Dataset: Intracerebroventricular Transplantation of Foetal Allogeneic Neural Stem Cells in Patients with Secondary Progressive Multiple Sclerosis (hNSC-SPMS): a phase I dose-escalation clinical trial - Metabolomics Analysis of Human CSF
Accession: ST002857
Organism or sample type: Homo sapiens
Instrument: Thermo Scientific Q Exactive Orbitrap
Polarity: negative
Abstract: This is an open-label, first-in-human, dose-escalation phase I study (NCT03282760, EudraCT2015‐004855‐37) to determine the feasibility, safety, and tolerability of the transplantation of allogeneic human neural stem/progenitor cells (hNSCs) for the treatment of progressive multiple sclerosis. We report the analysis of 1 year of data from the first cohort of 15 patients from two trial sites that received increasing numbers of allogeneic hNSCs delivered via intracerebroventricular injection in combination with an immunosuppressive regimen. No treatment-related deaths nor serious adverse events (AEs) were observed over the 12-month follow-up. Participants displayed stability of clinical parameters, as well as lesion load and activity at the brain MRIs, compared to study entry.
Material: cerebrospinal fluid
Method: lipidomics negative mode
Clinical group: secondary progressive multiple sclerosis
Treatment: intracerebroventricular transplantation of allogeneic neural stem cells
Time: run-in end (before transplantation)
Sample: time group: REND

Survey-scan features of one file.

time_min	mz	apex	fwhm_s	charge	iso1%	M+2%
1.22	159.0139	3.2e4	85	-	-	-
1.22	267.1715	2.3e4	15	-	-	-
1.22	320.1979	1.3e4	7	-	-	-
1.22	509.1183	1.3e4	3	-	-	-
1.22	149.0598	1.1e4	13	-	-	-
1.22	466.1107	8.2e3	3	-	-	-
1.22	142.0497	7.8e3	2	-	-	-
1.23	163.0867	6.6e4	9	-	-	-
1.23	301.0056	2.7e4	16	-	-	-
1.24	192.1019	1.3e4	10	-	-	-
1.24	218.0936	1.2e4	7	-	-	-
1.24	171.0768	1.1e4	11	-	-	-
1.24	198.9408	1.0e4	3	-	-	-
1.24	231.0898	9.6e3	3	-	-	-
1.24	229.1559	9.5e3	3	-	-	-
1.24	187.0617	9.1e3	6	-	-	-
1.24	173.0922	8.7e3	3	-	-	-
1.25	160.0507	1.0e4	8	-	-	-
1.25	194.9815	8.8e3	4	-	-	-
1.25	161.0821	7.6e3	3	-	-	-
1.25	257.2391	1.7e4	6	-	-	-
1.25	281.1872	1.3e4	6	-	-	-
1.25	191.9830	9.9e3	8	-	-	-
1.25	344.9987	8.1e3	5	-	-	-
1.26	221.1292	4.7e4	121	-	-	-
1.26	245.1508	1.9e4	9	-	-	-
1.26	251.1400	1.8e4	15	-	-	-
1.26	179.0703	1.2e4	11	-	-	-
1.26	241.1095	1.1e4	3	-	-	-
1.26	208.0968	9.8e3	7	-	-	-
1.27	209.0670	1.4e4	9	-	-	-
1.27	351.0161	1.1e4	4	-	-	-
1.27	184.0096	1.1e4	7	-	-	-
1.27	168.1021	3.0e4	54	-	-	-
1.27	227.1651	2.8e4	61	-	-	-
1.27	746.1373	1.5e4	12	-	-	-
1.27	183.1021	1.0e4	3	-	-	-
1.27	288.1815	1.0e4	4	-	-	-
1.28	263.1401	1.4e4	8	-	-	-
1.28	271.2282	1.3e4	9	-	-	-
1.28	170.0926	1.1e4	4	-	-	-
1.28	282.1465	9.7e3	4	-	-	-
1.29	222.6834	8.0e4	2	-	-	-
1.29	327.1927	1.8e4	8	-	-	-
1.29	200.1731	1.5e4	9	-	-	-
1.29	281.1510	1.4e4	8	-	-	-
1.29	218.9986	1.4e4	6	-	-	-
1.29	164.0899	1.1e4	6	-	-	-
1.29	183.1380	1.1e4	5	-	-	-
1.29	277.1562	1.1e4	6	-	-	-
1.29	204.0778	1.0e4	4	-	-	-
1.29	431.0324	1.0e4	2	-	-	-
1.29	146.0235	8.6e3	5	-	-	-
1.29	276.1356	1.7e4	5	-	-	-
1.29	372.0656	1.6e4	5	-	-	-
1.29	214.0978	1.3e4	10	-	-	-
1.29	249.1239	1.2e4	7	-	-	-
1.29	185.0818	9.5e3	9	-	-	-
1.29	158.0351	9.4e3	10	-	-	-
1.29	148.0868	8.4e3	3	-	-	-
1.30	169.0974	5.5e4	118	-	-	-
1.30	447.0818	1.6e4	9	-	-	-
1.30	185.1285	1.3e4	16	-	-	-
1.30	214.1085	1.3e4	6	-	-	-
1.30	140.0705	8.5e4	16	-	-	-
1.30	305.0311	1.6e4	8	-	-	-
1.30	210.1325	1.2e4	7	-	-	-
1.30	197.1538	1.2e4	10	-	-	-
1.30	384.9498	1.1e4	3	-	-	-
1.30	399.9442	9.7e3	3	-	-	-
1.30	403.0532	8.3e3	2	-	-	-
1.31	165.0852	1.4e4	3	-	-	-
1.31	282.9948	1.3e4	3	-	-	-
1.31	142.0497	9.2e3	6	-	-	-
1.32	375.0244	2.4e4	16	-	-	-
1.32	268.1665	1.5e4	8	-	-	-
1.32	134.0599	1.4e4	13	-	-	-
1.32	318.9952	1.2e4	3	-	-	-
1.32	137.0344	8.4e3	3	-	-	-
1.32	344.0387	2.0e4	14	-	-	-
1.32	168.0018	1.5e4	22	-	-	-
1.32	222.3164	1.4e4	3	-	-	-
1.32	329.0212	1.4e4	21	-	-	-
1.32	316.0575	1.4e4	3	-	-	-
1.32	160.0970	1.3e4	7	-	-	-
1.32	301.1670	1.3e4	6	-	-	-
1.32	448.1372	1.1e4	2	-	-	-
1.32	173.0815	1.1e4	2	-	-	-
1.33	195.1134	6.8e4	138	-	-	-
1.33	139.0865	3.9e4	95	-	-	-
1.33	177.1025	3.6e4	95	-	-	-
1.33	253.1554	2.4e4	38	-	-	-
1.33	270.2155	1.7e4	53	-	-	-
1.33	198.0762	1.4e4	3	-	-	-
1.33	184.1081	1.4e4	10	-	-	-
1.33	175.1333	1.0e4	9	-	-	-
1.34	153.1022	7.5e4	3	-	-	-
1.34	207.1134	5.2e4	111	-	-	-
1.34	171.1382	5.1e4	17	-	-	-
1.34	745.1380	2.8e4	10	-	-	-
1.34	278.1508	1.9e4	17	-	-	-
1.34	238.1197	1.8e4	13	-	-	-
1.34	306.1821	1.8e4	12	-	-	-
1.34	169.0859	1.5e4	12	-	-	-
1.34	191.1182	1.5e4	31	-	-	-
1.34	194.0815	1.3e4	33	-	-	-
1.34	182.1176	1.3e4	8	-	-	-
1.34	156.0557	1.3e4	12	-	-	-
1.34	160.0872	1.0e4	5	-	-	-
1.34	223.1200	6.3e4	7	-	-	-
1.34	447.1344	5.8e4	5	-	-	-
1.34	167.1180	1.6e4	56	-	-	-
1.34	223.9345	1.5e4	4	-	-	-
1.34	473.2181	1.5e4	3	-	-	-
1.34	394.9462	1.5e4	6	-	-	-
1.34	264.1715	1.5e4	10	-	-	-
1.34	231.0900	1.5e4	3	-	-	-
1.34	204.1230	1.4e4	7	-	-	-
1.34	142.0862	1.1e4	10	-	-	-
1.34	128.0340	9.7e3	7	-	-	-
1.35	223.1327	3.0e4	8	-	-	-
1.35	220.9955	2.4e4	43	-	-	-
1.35	255.0548	2.4e4	6	-	-	-
1.35	225.1602	2.0e4	59	-	-	-
1.35	139.0752	1.1e4	7	-	-	-
1.35	134.8934	9.3e3	4	-	-	-
1.36	222.9375	5.7e4	5	-	-	-
1.36	211.1447	3.7e4	114	-	-	-
1.36	250.1190	2.2e4	6	-	-	-
1.36	399.0401	1.9e4	4	-	-	-
1.36	234.8713	1.6e4	8	-	-	-
1.36	176.0918	1.5e4	7	-	-	-
1.36	296.1614	1.3e4	4	-	-	-
1.36	159.1014	1.2e4	8	-	-	-
1.36	146.0600	9.7e3	3	-	-	-
1.36	150.0742	8.6e3	2	-	-	-
1.36	209.1289	6.9e4	122	-	-	-
1.36	377.0580	4.9e4	4	-	-	-
1.36	255.1964	2.6e4	43	-	-	-
1.36	238.9899	2.0e4	15	-	-	-
1.36	322.1774	1.9e4	18	-	-	-
1.36	216.1236	1.9e4	59	-	-	-
1.36	363.0429	1.6e4	3	-	-	-
1.36	244.9978	1.5e4	4	-	-	-
1.36	226.1076	1.3e4	4	-	-	-
1.36	189.1239	1.2e4	11	-	-	-
1.36	163.0503	1.2e4	9	-	-	-
1.37	226.9868	8.7e4	6	-	-	-
1.37	332.0524	4.2e4	4	-	-	-
1.37	202.1077	2.0e4	10	-	-	-
1.37	183.1021	1.5e4	5	-	-	-
1.37	129.0545	1.1e4	10	-	-	-
1.38	172.0970	3.4e4	62	-	-	-
1.38	198.1129	3.2e4	25	-	-	-
1.38	239.1400	3.1e4	63	-	-	-
1.38	497.1673	2.9e4	15	-	-	-
1.38	158.0813	2.2e4	61	-	-	-
1.38	218.0937	1.8e4	6	-	-	-
1.38	353.0138	1.6e4	3	-	-	-
1.38	284.1701	1.5e4	3	-	-	-
1.38	200.0820	1.5e4	17	-	-	-
1.39	199.1083	1.8e4	60	-	-	-
1.39	154.1057	1.1e4	4	-	-	-
1.39	170.0926	8.7e3	5	-	-	-
1.39	167.0817	6.6e4	125	-	-	-
1.39	344.9987	1.4e4	4	-	-	-
1.39	160.0971	1.0e4	2	-	-	-
1.39	154.9462	8.5e3	3	-	-	-
1.40	200.1281	1.9e4	12	-	-	-
1.40	288.1815	1.5e4	5	-	-	-
1.40	310.1774	1.7e4	13	-	-	-
1.41	235.1447	2.3e4	34	-	-	-
1.41	279.1718	2.1e4	7	-	-	-
1.41	156.1019	1.6e4	2	-	-	-
1.41	143.0813	1.2e4	19	-	-	-
1.42	137.0708	9.7e4	11	-	-	-
1.42	153.1023	8.3e4	52	-	-	-
1.42	225.1241	4.3e4	62	-	-	-
1.42	224.1402	3.7e4	63	-	-	-
1.42	184.0972	3.1e4	22	-	-	-
1.42	282.9948	2.1e4	5	-	-	-
1.42	144.1018	2.0e4	5	-	-	-
1.42	233.1291	1.9e4	11	-	-	-
1.42	192.1018	1.2e4	4	-	-	-
1.42	167.0191	9.5e4	1	-	-	-
1.42	140.0705	7.1e4	2	-	-	-
1.42	149.0708	6.8e4	6	-	-	-
1.42	228.1236	2.6e4	20	-	-	-
1.42	187.0868	1.3e4	4	-	-	-
1.43	223.3804	5.6e4	6	-	-	-
1.43	151.0866	5.3e4	97	-	-	-
1.43	161.0711	3.1e4	64	-	-	-
1.43	375.0424	2.4e4	9	-	-	-
1.43	189.1023	2.1e4	3	-	-	-
1.43	134.0459	2.0e4	38	-	-	-
1.43	189.0064	1.8e4	21	-	-	-
1.44	150.0662	9.2e4	48	-	-	-
1.44	154.0863	8.4e4	34	-	-	-
1.44	143.0451	7.5e4	38	-	-	-
1.44	372.0660	4.1e4	4	-	-	-
1.44	302.0778	2.7e4	7	-	-	-
1.44	145.0759	1.5e4	7	-	-	-
1.44	131.0351	1.1e4	6	-	-	-
1.45	236.9919	8.1e4	80	-	-	-
1.45	243.0354	5.7e4	8	-	-	-
1.45	381.0713	5.2e4	3	-	-	-
1.45	250.1560	3.5e4	82	-	-	-
1.45	225.7567	3.4e4	5	-	-	-
1.45	345.0342	3.1e4	3	-	-	-
1.45	150.0112	2.5e4	4	-	-	-
1.45	174.1126	2.3e4	21	-	-	-
1.45	188.0095	2.1e4	20	-	-	-
1.45	168.1134	2.1e4	8	-	-	-
1.45	191.9831	1.5e4	34	-	-	-
1.45	315.0749	1.1e5	4	-	-	-
1.45	335.5723	9.7e4	6	-	-	-
1.45	283.0856	9.3e4	7	-	-	-
1.45	151.0051	6.4e4	6	-	-	-
1.45	459.2028	6.3e4	3	-	-	-
1.45	234.1247	4.7e4	89	-	-	-
1.45	248.0794	4.4e4	5	-	-	-
1.45	430.6870	2.8e4	5	-	-	-
1.45	211.1332	2.6e4	26	-	-	-
1.45	397.9449	2.3e4	6	-	-	-
1.45	198.1238	2.1e4	12	-	-	-
1.45	132.0442	1.9e4	23	-	-	-
1.46	206.9961	9.3e4	6	-	-	-
1.46	218.0061	7.9e4	92	-	-	-
1.46	261.0418	7.7e4	6	-	-	-
1.46	395.2438	3.4e4	3	-	-	-
1.46	222.3162	3.3e4	6	-	-	-
1.46	175.0869	2.9e4	34	-	-	-
1.46	422.8525	2.2e4	7	-	-	-
1.46	283.0492	2.2e4	11	-	-	-
1.46	595.1212	2.2e4	10	-	-	-
1.46	431.1230	2.0e4	10	-	-	-
1.47	202.9870	7.3e4	120	-	-	-
1.47	221.0485	7.0e4	5	-	-	-
1.47	223.6762	5.8e4	5	-	-	-
1.47	242.0384	5.1e4	12	-	-	-
1.47	400.9447	3.0e4	6	-	-	-
1.47	163.0601	1.6e4	4	-	-	-
1.47	384.9498	3.0e4	5	-	-	-
1.48	227.1651	3.2e4	43	-	-	-
1.48	204.0259	3.1e4	33	-	-	-
1.48	299.0069	2.8e4	5	-	-	-
1.48	189.1026	1.9e4	44	-	-	-
1.48	171.0768	1.7e4	4	-	-	-
1.48	166.0612	1.7e4	10	-	-	-
1.48	192.9806	1.6e4	2	-	-	-
1.48	143.9903	1.1e4	18	-	-	-
1.49	343.0372	5.8e4	65	-	-	-
1.49	239.1401	4.0e4	5	-	-	-
1.49	220.1090	3.8e4	5	-	-	-
1.49	255.1964	3.4e4	44	-	-	-
1.49	217.1088	2.1e4	12	-	-	-
1.49	189.0773	2.0e4	5	-	-	-
1.50	157.0347	3.7e4	74	-	-	-
1.50	233.1292	2.2e4	8	-	-	-
1.50	189.0066	2.0e4	22	-	-	-
1.50	203.0289	5.2e4	58	-	-	-
1.50	239.1647	2.5e4	4	-	-	-
1.50	173.1176	2.0e4	3	-	-	-
1.50	174.0011	1.7e4	31	-	-	-
1.50	142.0191	1.4e4	15	-	-	-
1.50	195.0771	1.3e4	19	-	-	-
1.50	127.0500	1.1e4	15	-	-	-
1.51	137.0709	9.8e4	43	1	13	-
1.51	222.1244	6.7e4	44	-	-	-
1.51	197.1290	4.4e4	109	-	-	-
1.51	284.1618	2.7e4	32	-	-	-
1.51	260.1408	2.4e4	11	-	-	-
1.51	196.1084	1.9e4	31	-	-	-
1.51	180.1133	1.7e4	27	-	-	-
1.51	144.0555	1.6e4	22	-	-	-
1.51	168.0768	1.6e4	26	-	-	-
1.51	178.0612	1.1e4	10	-	-	-
1.52	152.0706	3.6e4	121	-	-	-
1.52	270.1464	3.2e4	4	-	-	-
1.52	212.1035	2.7e4	29	-	-	-
1.52	237.1241	2.6e4	33	-	-	-
1.52	177.0662	2.2e4	5	-	-	-
1.52	206.1291	1.6e4	7	-	-	-
1.52	317.0549	1.6e4	4	-	-	-
1.52	130.0860	1.5e4	6	-	-	-
1.52	126.9999	1.4e4	12	-	-	-
1.52	175.1332	1.3e4	10	-	-	-
1.52	262.1559	3.5e4	35	-	-	-
1.52	208.1085	3.2e4	35	-	-	-
1.52	232.1091	2.5e4	12	-	-	-
1.52	508.1218	2.5e4	28	-	-	-
1.52	270.2155	2.4e4	41	-	-	-
1.52	229.1093	2.1e4	14	-	-	-
1.52	158.0813	2.1e4	44	-	-	-
1.52	182.0927	1.9e4	43	-	-	-
1.52	344.0389	1.7e4	41	-	-	-
1.52	171.0191	1.7e4	39	-	-	-
1.52	180.0770	1.5e4	30	-	-	-
1.52	191.1281	1.5e4	7	-	-	-
1.52	167.1179	1.0e4	10	-	-	-
1.52	173.0922	1.0e4	3	-	-	-
1.53	248.0795	2.2e4	4	-	-	-
1.53	139.0501	1.4e4	11	-	-	-
1.53	191.1074	1.2e4	4	-	-	-
1.53	187.1079	1.0e4	3	-	-	-
1.53	146.0814	1.0e4	4	-	-	-
1.53	199.0975	9.9e3	4	-	-	-
1.54	196.0973	1.8e4	16	-	-	-
1.54	257.1509	1.8e4	9	-	-	-
1.54	308.1617	1.8e4	8	-	-	-
1.54	268.1666	1.4e4	14	-	-	-
1.54	135.0440	1.2e4	9	-	-	-
1.55	281.1511	2.2e4	40	-	-	-
1.55	287.1517	1.4e4	27	-	-	-
1.55	200.0822	1.1e4	17	-	-	-
1.55	315.1924	1.1e4	3	-	-	-
1.55	139.0752	9.8e3	4	-	-	-
1.55	186.1573	9.6e3	3	-	-	-
1.55	149.0598	9.6e3	2	-	-	-
1.55	151.0695	9.5e3	4	-	-	-
1.55	160.9345	9.4e3	10	-	-	-
1.55	210.1326	7.8e3	4	-	-	-
1.55	466.1120	7.5e3	3	-	-	-
1.56	306.1823	9.8e3	9	-	-	-
1.56	172.9931	7.9e3	3	-	-	-
1.56	238.6772	1.7e4	5	-	-	-
1.56	302.0226	1.2e4	5	-	-	-
1.57	201.0614	3.0e4	36	-	-	-
1.57	360.0477	2.2e4	7	-	-	-
1.57	173.0711	1.8e4	43	-	-	-
1.57	159.0666	1.2e4	10	-	-	-
1.57	284.0306	1.0e4	7	-	-	-
1.57	311.0628	9.6e3	4	-	-	-
1.57	159.1015	9.1e3	6	-	-	-
1.57	271.1663	8.6e3	6	-	-	-
1.57	213.1133	8.5e3	5	-	-	-
1.57	245.1404	8.5e3	3	-	-	-
1.58	477.2492	5.2e4	39	-	-	-
1.58	226.0067	4.3e4	22	-	-	-
1.58	227.0038	3.4e4	22	-	-	-
1.58	270.2522	9.3e3	3	-	-	-
1.58	196.1337	8.5e3	3	-	-	-
1.58	285.0267	1.2e4	5	-	-	-
1.58	179.0704	1.2e4	17	-	-	-
1.58	235.1090	1.2e4	7	-	-	-
1.58	160.0969	9.2e3	9	-	-	-
1.58	351.0345	7.7e3	3	-	-	-
1.58	318.9949	7.4e3	3	-	-	-
1.59	176.9801	9.7e3	9	-	-	-
1.60	257.1868	8.5e3	5	-	-	-
1.60	304.1670	7.6e3	3	-	-	-
1.60	238.1557	1.7e4	28	-	-	-
1.60	158.1257	8.7e3	4	-	-	-
1.60	232.1555	8.5e3	3	-	-	-
1.61	193.1088	1.4e4	27	-	-	-
1.61	187.1332	9.9e3	2	-	-	-
1.61	184.0094	9.4e3	14	-	-	-
1.61	276.1357	7.7e3	3	-	-	-
1.62	134.0599	1.2e4	10	-	-	-
1.62	163.0603	1.0e4	10	-	-	-
1.62	258.1355	8.2e3	3	-	-	-
1.63	129.0545	1.0e4	5	-	-	-
1.63	231.1247	1.4e4	27	-	-	-
1.63	244.1554	1.3e4	28	-	-	-
1.63	145.0759	1.1e4	29	-	-	-
1.63	171.0766	1.1e4	13	-	-	-
1.63	191.1072	9.1e3	4	-	-	-
1.63	290.1515	7.9e3	3	-	-	-
1.63	184.1167	7.5e3	7	-	-	-
1.63	285.1822	7.2e3	5	-	-	-
1.64	240.8706	1.2e4	18	-	-	-
1.64	308.1978	1.0e4	8	-	-	-
1.64	198.0765	9.4e3	7	-	-	-
1.65	192.0771	1.7e4	30	-	-	-
1.65	383.0687	1.1e4	5	-	-	-
1.65	138.0661	8.3e3	3	-	-	-
1.66	214.0980	1.5e4	24	-	-	-
1.66	194.9811	1.1e4	25	-	-	-
1.66	237.9925	1.1e4	8	-	-	-
1.66	296.1614	9.4e3	6	-	-	-
1.66	217.0753	8.5e3	3	-	-	-
1.67	345.0687	1.4e4	3	-	-	-
1.67	184.1083	1.2e4	13	-	-	-
1.67	214.1084	1.1e4	3	-	-	-
1.67	135.0470	5.2e4	2	-	-	-
1.67	250.1447	8.0e3	4	-	-	-
1.67	172.1415	7.7e3	4	-	-	-
1.67	296.1981	7.3e3	3	-	-	-
1.68	396.0694	2.9e4	4	-	-	-
1.68	397.0662	1.7e4	5	-	-	-
1.68	241.0025	1.5e4	4	-	-	-
1.68	231.1430	1.2e4	4	-	-	-
1.68	169.0161	1.2e4	6	-	-	-
1.68	170.0926	1.0e4	10	-	-	-
1.68	136.0504	1.0e4	11	-	-	-
1.68	166.0613	9.4e3	8	-	-	-
1.68	297.1820	9.2e3	5	-	-	-
1.68	149.0597	9.1e3	8	-	-	-
1.68	229.1557	8.9e3	4	-	-	-
1.68	282.1464	8.8e3	6	-	-	-
